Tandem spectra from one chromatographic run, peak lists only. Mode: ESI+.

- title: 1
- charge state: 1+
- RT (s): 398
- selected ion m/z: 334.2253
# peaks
298.249 <100.00>
334.226 <60.55>
230.186 <13.07>
120.101 <6.34>

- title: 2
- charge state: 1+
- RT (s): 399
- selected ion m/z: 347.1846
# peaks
347.184 <100.00>
329.175 <22.16>
187.111 <17.81>
107.086 <14.23>
311.165 <12.50>
283.169 <12.22>
81.070 <12.14>
135.080 <11.19>
145.101 <10.90>
329.138 <10.72>
109.065 <10.60>
105.070 <10.45>
121.101 <10.37>
161.096 <10.30>
301.181 <10.27>
119.086 <9.81>
121.065 <9.42>
95.049 <9.36>
131.086 <9.14>
95.086 <9.01>
233.118 <8.92>
133.101 <8.56>
123.081 <8.54>
137.096 <8.33>
173.096 <8.22>
91.055 <8.17>
143.086 <8.01>
97.065 <7.94>
199.112 <7.84>
159.117 <7.76>
93.071 <7.70>
213.127 <7.67>
147.080 <7.49>
269.154 <7.45>
241.159 <7.17>
159.081 <6.99>

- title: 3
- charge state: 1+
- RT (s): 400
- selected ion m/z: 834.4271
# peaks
321.075 <100.00>
434.159 <51.32>
86.097 <33.18>
277.049 <28.12>
277.085 <22.69>
406.164 <19.91>
547.243 <18.07>
259.074 <13.64>
229.082 <12.54>
185.056 <12.01>
303.064 <9.01>
618.282 <7.30>
213.087 <7.18>
143.118 <6.35>
390.169 <5.19>
233.059 <4.29>
171.112 <4.03>
185.128 <3.72>
217.154 <3.40>
167.081 <3.26>

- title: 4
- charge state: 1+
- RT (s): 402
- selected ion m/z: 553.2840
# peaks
509.295 <100.00>
396.210 <60.25>
283.126 <41.26>
447.257 <18.93>
473.273 <18.77>
239.100 <13.87>
352.184 <11.49>
334.173 <10.41>
170.042 <9.60>
491.283 <7.70>
360.189 <7.60>
481.299 <7.31>
350.205 <7.20>
465.268 <5.71>
237.120 <5.13>
553.287 <4.29>
378.199 <4.09>
221.090 <3.67>
265.116 <3.64>
267.168 <3.30>
247.105 <3.16>
380.252 <3.09>

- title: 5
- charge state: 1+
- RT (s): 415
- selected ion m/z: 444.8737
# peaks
444.874 <100.00>
422.853 <30.37>
360.853 <15.60>
352.848 <11.03>
426.863 <7.89>
345.829 <3.82>
404.842 <3.26>
429.851 <2.52>
411.840 <2.44>
308.858 <2.38>
401.856 <1.47>
370.874 <1.09>
398.866 <0.91>

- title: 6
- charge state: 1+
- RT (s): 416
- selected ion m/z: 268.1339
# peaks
232.157 <100.00>
268.134 <74.46>
196.181 <67.43>
128.118 <3.55>

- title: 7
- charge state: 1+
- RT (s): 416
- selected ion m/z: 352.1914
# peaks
280.238 <100.00>
316.216 <88.62>
352.191 <68.51>
314.199 <8.55>
289.089 <5.58>
317.176 <4.34>
278.222 <4.26>
317.137 <3.75>
245.118 <3.39>
129.128 <3.30>
212.176 <3.23>
299.164 <3.01>

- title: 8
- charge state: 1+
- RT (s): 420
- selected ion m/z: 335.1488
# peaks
235.096 <100.00>
335.147 <73.49>
275.128 <49.46>
192.078 <38.43>
243.101 <35.40>
175.075 <32.08>
317.138 <31.59>
249.112 <31.37>
207.101 <30.98>
217.086 <28.88>
95.086 <24.12>
317.175 <21.33>
119.086 <21.15>
109.065 <20.70>
147.080 <20.28>
189.091 <20.28>
257.117 <20.03>
229.122 <19.06>
259.096 <19.06>
109.102 <18.88>
133.101 <17.85>
221.116 <17.30>
231.101 <17.27>
123.081 <17.16>
93.070 <16.97>
105.070 <16.77>
95.050 <16.13>
81.070 <16.03>
234.090 <15.93>
161.096 <15.77>
107.086 <15.72>
187.112 <15.26>
201.091 <15.11>
271.133 <14.99>
211.076 <14.73>
145.101 <14.29>

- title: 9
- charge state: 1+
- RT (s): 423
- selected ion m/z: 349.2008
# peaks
349.199 <100.00>
331.190 <25.17>
257.128 <18.01>
313.180 <15.56>
107.086 <14.98>
109.102 <14.94>
119.086 <14.29>
95.086 <14.06>
331.154 <13.88>
135.080 <13.21>
81.070 <13.17>
149.096 <12.74>
109.065 <12.72>
163.112 <12.46>
93.070 <12.40>
285.123 <12.01>
121.101 <12.00>
105.070 <11.83>
145.102 <11.83>
131.086 <11.20>
123.081 <11.05>
95.050 <11.01>
161.096 <10.86>
159.117 <10.72>
157.101 <10.51>
165.091 <10.23>
151.075 <10.03>
313.069 <9.84>
79.055 <9.71>
91.055 <9.48>
175.112 <9.31>
133.101 <9.16>
285.185 <9.00>
147.080 <8.64>
97.065 <8.56>
159.080 <8.37>

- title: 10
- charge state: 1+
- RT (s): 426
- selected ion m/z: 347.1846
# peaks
347.184 <100.00>
329.174 <19.14>
311.164 <15.12>
283.170 <13.20>
81.071 <13.15>
107.086 <13.11>
105.070 <12.41>
149.096 <12.12>
93.070 <11.47>
95.086 <11.40>
109.065 <11.08>
135.080 <10.45>
97.065 <10.37>
269.154 <10.06>
161.096 <10.06>
131.086 <9.65>
329.138 <9.52>
145.101 <9.28>
173.096 <9.23>
121.065 <9.19>
119.085 <8.96>
301.181 <8.91>
123.081 <8.80>
157.101 <8.70>
95.050 <8.53>
151.076 <8.45>
79.055 <8.31>
133.101 <8.05>
171.117 <7.79>
109.102 <7.73>
185.097 <7.62>
121.102 <7.55>
143.086 <7.35>
147.081 <7.31>
159.081 <7.28>
330.191 <6.89>

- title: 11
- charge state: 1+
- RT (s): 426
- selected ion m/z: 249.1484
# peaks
249.148 <100.00>
231.138 <66.89>
189.127 <41.16>
109.029 <39.40>
203.143 <37.92>
213.127 <32.54>
189.091 <26.59>
119.086 <25.73>
161.096 <25.05>
171.117 <24.17>
121.101 <23.82>
175.112 <22.75>
203.107 <22.01>
145.101 <20.76>
109.101 <20.56>
185.132 <20.31>
133.101 <20.15>
147.080 <19.41>
105.070 <18.05>
137.096 <17.91>
143.086 <16.74>
93.070 <15.67>
147.117 <15.27>
107.086 <15.25>
111.044 <14.72>
95.050 <14.22>
135.081 <13.99>
231.103 <13.95>
109.065 <13.85>
157.101 <13.72>
149.096 <13.65>
217.122 <13.20>
95.086 <13.04>
81.071 <13.01>
131.086 <12.92>
175.075 <12.87>

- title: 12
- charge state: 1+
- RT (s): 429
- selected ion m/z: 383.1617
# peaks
131.086 <100.00>
93.070 <97.27>
311.164 <73.00>
347.141 <68.99>
107.086 <68.85>
183.117 <66.94>
135.081 <62.74>
337.155 <60.84>
149.096 <60.79>
105.070 <60.30>
365.150 <58.69>
145.101 <57.23>
91.055 <52.05>
79.055 <50.68>
161.096 <49.00>
81.070 <48.54>
267.174 <46.80>
165.091 <46.53>
95.086 <45.12>
321.162 <44.24>
109.065 <44.07>
201.128 <43.65>
169.101 <43.02>
179.070 <42.97>
157.101 <41.87>
119.086 <41.53>
147.081 <40.11>
143.086 <38.77>
117.070 <36.87>
133.101 <36.35>
181.101 <34.64>
213.128 <33.94>
173.096 <33.59>
129.070 <33.28>
319.146 <31.54>
151.076 <31.40>

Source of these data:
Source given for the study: environmental samples
Acquired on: Q Exactive
Preparation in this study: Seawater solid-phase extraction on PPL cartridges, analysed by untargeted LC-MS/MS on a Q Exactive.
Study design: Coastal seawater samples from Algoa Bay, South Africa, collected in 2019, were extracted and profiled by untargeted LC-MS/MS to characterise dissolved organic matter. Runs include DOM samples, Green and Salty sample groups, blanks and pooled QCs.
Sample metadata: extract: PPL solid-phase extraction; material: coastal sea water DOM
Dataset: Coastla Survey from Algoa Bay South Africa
